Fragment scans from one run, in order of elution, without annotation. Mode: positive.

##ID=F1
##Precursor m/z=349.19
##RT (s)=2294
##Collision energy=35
331.187/999

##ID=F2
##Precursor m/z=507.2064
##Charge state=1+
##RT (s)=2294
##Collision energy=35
291.281/59; 309.149/111;
327.213/157; 453.252/69;
471.133/140; 489.137/999

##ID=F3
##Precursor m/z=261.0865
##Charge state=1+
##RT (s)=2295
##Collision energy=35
145.060/128; 187.998/365;
216.957/999

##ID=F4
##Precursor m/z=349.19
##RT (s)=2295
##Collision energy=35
271.176/37; 331.187/999

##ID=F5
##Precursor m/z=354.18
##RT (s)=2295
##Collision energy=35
192.106/58; 283.102/714;
305.079/39; 318.344/203;
319.123/609; 336.090/228;
336.866/999; 345.364/36

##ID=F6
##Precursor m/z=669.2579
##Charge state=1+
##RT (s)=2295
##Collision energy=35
360.377/274; 489.371/535;
500.330/269; 537.846/999;
595.945/555; 605.640/536;
609.345/321; 615.119/255;
616.377/281; 632.699/441;
634.403/306; 642.330/518;
650.812/899; 656.679/694

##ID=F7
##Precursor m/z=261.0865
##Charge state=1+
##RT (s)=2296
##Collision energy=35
145.077/106; 188.014/377;
216.981/999; 243.129/36

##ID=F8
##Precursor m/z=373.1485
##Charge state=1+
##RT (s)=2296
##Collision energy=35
179.051/231; 193.159/79;
211.092/999; 355.130/105;
356.076/39

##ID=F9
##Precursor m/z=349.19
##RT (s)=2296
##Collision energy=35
331.254/999

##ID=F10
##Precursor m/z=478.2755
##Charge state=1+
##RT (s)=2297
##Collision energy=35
290.071/59; 316.071/74;
329.241/63; 394.235/999;
406.225/92; 424.344/393;
432.237/163; 441.911/53;
460.270/946

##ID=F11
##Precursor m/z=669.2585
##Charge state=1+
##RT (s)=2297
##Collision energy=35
245.171/643; 253.159/929;
297.162/310; 389.144/307;
423.439/870; 475.371/579;
517.846/403; 538.169/999;
552.891/437; 578.723/617;
610.953/900; 632.103/536;
632.987/274; 651.439/746

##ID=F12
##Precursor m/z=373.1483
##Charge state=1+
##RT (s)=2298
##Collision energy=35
178.983/267; 193.057/94;
211.050/999; 355.203/74

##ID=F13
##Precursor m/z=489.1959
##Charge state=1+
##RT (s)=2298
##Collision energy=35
201.011/89; 202.018/90;
246.304/83; 290.991/104;
292.053/231; 310.288/371;
327.060/224; 328.255/790;
345.150/80; 346.259/238;
374.943/79; 436.210/256;
454.248/664; 472.095/999

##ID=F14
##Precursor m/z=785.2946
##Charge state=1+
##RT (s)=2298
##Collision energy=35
309.362/413; 327.004/302;
470.917/451; 488.896/999;
506.885/806; 581.371/238;
604.632/317; 622.592/286;
690.063/303; 748.473/258;
758.011/393; 766.325/325;
767.115/907; 767.850/242

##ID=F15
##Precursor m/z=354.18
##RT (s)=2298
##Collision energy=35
137.969/38; 175.134/39;
192.243/193; 197.974/108;
210.229/32; 212.170/76;
229.045/57; 233.912/46;
283.118/744; 300.022/44;
307.276/80; 318.948/908;
336.218/343; 336.962/999

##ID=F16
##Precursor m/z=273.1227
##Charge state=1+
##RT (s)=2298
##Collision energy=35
229.158/999

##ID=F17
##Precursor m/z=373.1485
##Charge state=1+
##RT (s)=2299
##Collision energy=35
170.098/30; 179.044/263;
193.095/114; 210.978/999;
355.286/54

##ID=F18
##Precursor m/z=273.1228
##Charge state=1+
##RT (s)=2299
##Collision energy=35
229.199/999

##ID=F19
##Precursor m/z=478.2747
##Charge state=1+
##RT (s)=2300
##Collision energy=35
290.232/43; 316.200/39;
329.157/38; 394.233/954;
406.271/73; 424.343/408;
432.310/70; 442.094/79;
460.103/999

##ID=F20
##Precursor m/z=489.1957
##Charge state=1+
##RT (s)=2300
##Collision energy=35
183.945/77; 291.041/80;
292.109/155; 309.307/255;
310.112/414; 327.204/233;
328.260/665; 345.065/296;
346.120/197; 453.265/110;
454.145/328; 471.260/136;
472.211/999; 473.041/111

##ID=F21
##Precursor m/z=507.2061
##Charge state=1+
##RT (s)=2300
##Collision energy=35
309.296/52; 328.374/48;
405.172/33; 424.397/344;
426.803/52; 448.398/42;
449.459/42; 454.289/84;
472.259/122; 490.137/999;
491.405/43

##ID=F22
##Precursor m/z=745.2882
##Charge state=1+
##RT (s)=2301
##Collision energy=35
289.096/270; 428.286/278;
510.284/160; 565.218/320;
583.007/234; 664.313/130;
673.287/209; 683.167/121;
685.124/120; 703.544/369;
709.274/918; 716.814/193;
727.161/999; 735.968/250

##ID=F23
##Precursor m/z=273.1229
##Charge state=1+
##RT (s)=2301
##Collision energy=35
229.203/999

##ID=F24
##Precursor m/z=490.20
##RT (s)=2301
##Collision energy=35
183.169/222; 184.073/239;
292.058/278; 309.199/221;
310.207/635; 327.118/575;
328.213/739; 345.177/501;
346.241/383; 436.354/274;
452.343/195; 454.056/548;
471.238/256; 472.302/999

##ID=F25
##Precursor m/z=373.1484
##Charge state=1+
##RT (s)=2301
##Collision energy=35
179.013/184; 179.963/249;
194.114/76; 198.118/33;
211.010/713; 211.989/999;
242.006/56; 283.266/50;
356.275/171

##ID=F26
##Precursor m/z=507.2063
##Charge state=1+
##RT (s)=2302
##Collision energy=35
310.181/51; 327.118/31;
328.301/64; 346.240/41;
424.325/373; 454.278/100;
472.344/115; 490.181/999;
491.262/41

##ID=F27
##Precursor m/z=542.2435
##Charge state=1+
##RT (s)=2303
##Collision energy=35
427.417/31; 452.290/41;
453.178/37; 489.144/435;
507.036/999; 524.253/92

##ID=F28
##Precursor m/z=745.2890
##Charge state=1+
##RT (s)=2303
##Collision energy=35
373.240/203; 462.300/94;
577.985/121; 592.072/104;
626.509/183; 629.366/112;
654.685/194; 657.496/105;
691.429/345; 709.139/186;
718.499/233; 727.361/999;
731.158/305; 733.607/547

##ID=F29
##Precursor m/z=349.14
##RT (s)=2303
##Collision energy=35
271.153/37; 331.138/999

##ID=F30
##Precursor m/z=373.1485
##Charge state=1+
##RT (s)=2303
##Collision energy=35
170.079/50; 171.158/31;
179.027/294; 180.068/234;
193.132/92; 194.219/63;
211.002/796; 211.990/999;
242.115/53; 324.218/32;
355.156/54; 356.243/132

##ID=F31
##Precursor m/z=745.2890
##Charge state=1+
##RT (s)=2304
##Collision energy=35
370.979/74; 442.422/90;
572.148/70; 583.486/53;
647.728/97; 664.919/95;
677.501/96; 702.249/86;
703.950/76; 710.644/72;
728.194/308; 729.735/999

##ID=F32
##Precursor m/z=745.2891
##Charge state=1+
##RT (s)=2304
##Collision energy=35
439.277/104; 462.918/213;
582.444/168; 583.541/114;
604.443/405; 639.404/203;
653.902/123; 691.179/105;
709.089/999; 714.457/145;
726.975/894; 727.590/184;
728.279/103; 735.909/368

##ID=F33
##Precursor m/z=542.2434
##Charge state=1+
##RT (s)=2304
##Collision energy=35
344.985/62; 390.269/49;
427.410/51; 472.867/48;
488.979/802; 498.406/35;
504.274/73; 506.325/124;
506.993/999; 524.346/152;
525.065/66

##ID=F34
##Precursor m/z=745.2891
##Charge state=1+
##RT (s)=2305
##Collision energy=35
530.169/335; 549.266/397;
558.258/251; 575.029/439;
626.284/275; 635.692/313;
656.257/319; 697.418/553;
700.350/260; 716.615/239;
719.200/312; 727.831/755;
728.472/999; 736.456/519

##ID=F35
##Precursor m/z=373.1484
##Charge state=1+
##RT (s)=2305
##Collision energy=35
169.984/30; 171.087/31;
178.994/204; 180.107/241;
193.231/43; 194.170/85;
198.122/31; 211.008/711;
212.073/999; 242.168/52;
356.228/118

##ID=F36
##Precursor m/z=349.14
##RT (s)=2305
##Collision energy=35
271.166/55; 331.160/999

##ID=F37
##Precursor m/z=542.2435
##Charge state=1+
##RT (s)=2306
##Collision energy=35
329.261/41; 381.435/61;
422.385/43; 453.202/44;
488.680/177; 489.335/532;
506.253/84; 507.050/999;
524.138/246; 524.917/41;
532.955/38

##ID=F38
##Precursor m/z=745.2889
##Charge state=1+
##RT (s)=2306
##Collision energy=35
533.481/559; 544.294/766;
584.034/437; 602.259/317;
611.364/269; 655.754/403;
703.207/428; 704.169/376;
707.740/721; 719.477/544;
726.165/292; 727.717/999;
728.438/985; 730.652/410

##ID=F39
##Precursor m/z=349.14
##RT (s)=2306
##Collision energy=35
204.901/31; 331.161/999

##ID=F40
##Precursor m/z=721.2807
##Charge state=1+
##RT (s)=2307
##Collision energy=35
331.337/288; 349.415/812;
444.002/260; 491.871/571;
539.934/218; 558.453/289;
601.204/462; 634.265/408;
653.696/508; 667.308/495;
684.317/329; 702.670/999;
703.867/809; 712.490/604

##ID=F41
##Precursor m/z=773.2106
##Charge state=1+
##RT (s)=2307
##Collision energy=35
339.367/183; 429.171/152;
436.996/101; 465.196/211;
572.458/263; 594.477/121;
611.152/999; 627.073/147;
641.555/127; 661.201/99;
727.238/108; 739.826/188;
755.128/649; 756.335/126

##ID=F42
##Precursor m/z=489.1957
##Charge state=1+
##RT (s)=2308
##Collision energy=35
164.988/74; 182.957/194;
200.826/125; 245.175/40;
263.183/44; 291.122/411;
309.090/684; 327.050/999;
345.154/518; 399.217/53;
435.226/142; 453.100/590;
470.569/142; 471.327/700

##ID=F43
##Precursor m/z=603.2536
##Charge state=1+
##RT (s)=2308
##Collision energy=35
211.141/80; 261.250/192;
319.128/41; 333.330/113;
373.234/999; 405.197/111;
422.895/69; 429.464/32;
441.021/76; 543.231/65;
545.447/61; 553.768/240;
585.154/94

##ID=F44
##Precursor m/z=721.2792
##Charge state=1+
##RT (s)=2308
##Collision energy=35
349.082/354; 365.222/132;
461.361/182; 607.147/261;
637.489/448; 662.144/603;
685.294/188; 702.372/189;
703.251/999; 704.587/125

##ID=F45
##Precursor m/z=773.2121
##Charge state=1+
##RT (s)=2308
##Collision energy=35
230.075/157; 449.158/217;
465.134/152; 477.283/167;
593.156/696; 651.323/196;
682.988/305; 695.425/180;
711.058/166; 737.441/157;
744.519/185; 754.585/392;
755.476/999; 763.857/156

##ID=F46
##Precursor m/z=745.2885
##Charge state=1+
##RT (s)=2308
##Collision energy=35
421.106/211; 522.492/271;
575.811/509; 585.247/460;
627.778/266; 643.768/285;
649.660/388; 657.264/733;
664.890/309; 673.626/353;
675.403/415; 711.239/584;
716.619/436; 729.373/999

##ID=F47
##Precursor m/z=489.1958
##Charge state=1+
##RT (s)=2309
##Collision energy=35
164.970/60; 182.987/185;
201.034/194; 273.175/70;
290.967/361; 309.173/605;
327.080/910; 345.138/588;
435.125/138; 436.199/76;
443.128/60; 453.053/544;
461.680/53; 471.118/999

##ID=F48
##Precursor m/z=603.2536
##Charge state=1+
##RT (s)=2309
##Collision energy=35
211.059/241; 231.194/160;
373.188/999; 399.147/82;
404.731/71; 422.776/92;
549.201/90; 557.839/83;
567.406/77; 576.905/94;
584.701/193; 585.419/132;
586.406/104; 596.112/111

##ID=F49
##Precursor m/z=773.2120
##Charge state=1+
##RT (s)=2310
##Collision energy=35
449.451/391; 465.048/291;
584.608/220; 593.267/335;
610.850/842; 611.631/262;
627.186/207; 642.265/651;
646.683/886; 657.346/448;
689.337/269; 696.293/272;
750.213/999; 755.122/724

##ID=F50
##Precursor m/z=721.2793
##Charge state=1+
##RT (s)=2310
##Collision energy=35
331.050/404; 349.133/999;
559.309/300; 566.907/191;
606.376/246; 630.226/201;
656.642/159; 660.059/321;
688.119/191; 691.612/279;
693.008/213; 695.909/335;
702.510/918; 703.329/929

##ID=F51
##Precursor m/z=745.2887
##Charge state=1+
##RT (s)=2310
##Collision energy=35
254.859/249; 315.270/304;
567.006/968; 584.514/261;
585.355/314; 614.537/381;
633.659/999; 673.733/565;
711.013/463; 724.713/800;
729.385/622

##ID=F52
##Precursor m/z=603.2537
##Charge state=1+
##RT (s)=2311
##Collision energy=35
211.087/88; 231.135/109;
266.983/47; 313.957/34;
373.153/999; 392.278/40;
393.284/36; 441.295/54;
497.223/58; 499.446/62;
536.968/43; 585.432/96;
586.238/39; 594.472/37

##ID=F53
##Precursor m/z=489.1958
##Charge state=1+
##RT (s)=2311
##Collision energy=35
165.014/58; 182.986/188;
200.993/79; 235.129/46;
273.117/67; 291.043/377;
309.093/633; 327.157/999;
345.104/559; 435.239/156;
443.192/35; 453.122/541;
471.140/836; 480.053/61

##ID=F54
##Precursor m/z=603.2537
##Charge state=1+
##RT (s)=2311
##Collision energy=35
210.825/139; 212.017/83;
286.253/205; 373.179/616;
374.213/447; 398.253/78;
520.406/139; 521.454/88;
549.976/323; 567.402/76;
577.398/111; 586.260/999;
588.156/239; 595.467/318

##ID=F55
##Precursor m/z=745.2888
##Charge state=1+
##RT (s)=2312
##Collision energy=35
374.143/170; 434.824/191;
461.359/175; 501.245/137;
511.714/599; 523.351/172;
567.074/151; 584.996/162;
627.390/179; 649.164/569;
662.635/359; 716.472/238;
729.395/999; 730.172/523

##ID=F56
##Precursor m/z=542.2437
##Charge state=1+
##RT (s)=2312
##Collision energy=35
371.689/139; 423.470/85;
428.420/123; 433.265/107;
439.242/165; 475.477/189;
490.235/401; 499.534/97;
507.452/345; 508.158/862;
519.319/120; 524.571/86;
525.377/999; 534.753/98

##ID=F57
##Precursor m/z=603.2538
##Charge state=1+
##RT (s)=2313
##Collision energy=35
194.136/62; 211.176/133;
286.223/125; 373.198/579;
374.076/999; 375.363/97;
440.351/115; 460.414/99;
484.297/85; 550.463/412;
559.119/122; 561.485/70;
568.500/264; 586.277/826

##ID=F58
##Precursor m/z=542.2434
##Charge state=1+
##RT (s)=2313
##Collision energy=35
318.051/154; 435.913/126;
470.321/130; 483.444/148;
490.149/478; 497.387/365;
507.311/564; 508.171/792;
515.336/254; 516.322/214;
524.835/999; 525.580/871;
533.557/185; 534.645/286

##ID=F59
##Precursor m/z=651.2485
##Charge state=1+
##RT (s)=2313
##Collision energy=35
246.189/204; 252.259/213;
406.844/287; 446.257/177;
465.268/208; 473.209/282;
490.256/201; 491.335/447;
599.324/177; 614.808/364;
617.698/226; 625.353/367;
635.103/999; 636.529/204

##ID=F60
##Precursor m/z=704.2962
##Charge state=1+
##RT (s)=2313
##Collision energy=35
371.118/99; 428.323/53;
506.434/61; 507.104/62;
524.492/73; 543.283/77;
589.124/39; 614.242/38;
620.395/187; 650.544/737;
668.439/566; 675.006/30;
686.520/999

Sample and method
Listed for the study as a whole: food metagenome, blank sample
Mass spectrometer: LTQ-FT (Thermo Fisher Scientific)
This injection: organism: food metagenome; food: Honey
Study: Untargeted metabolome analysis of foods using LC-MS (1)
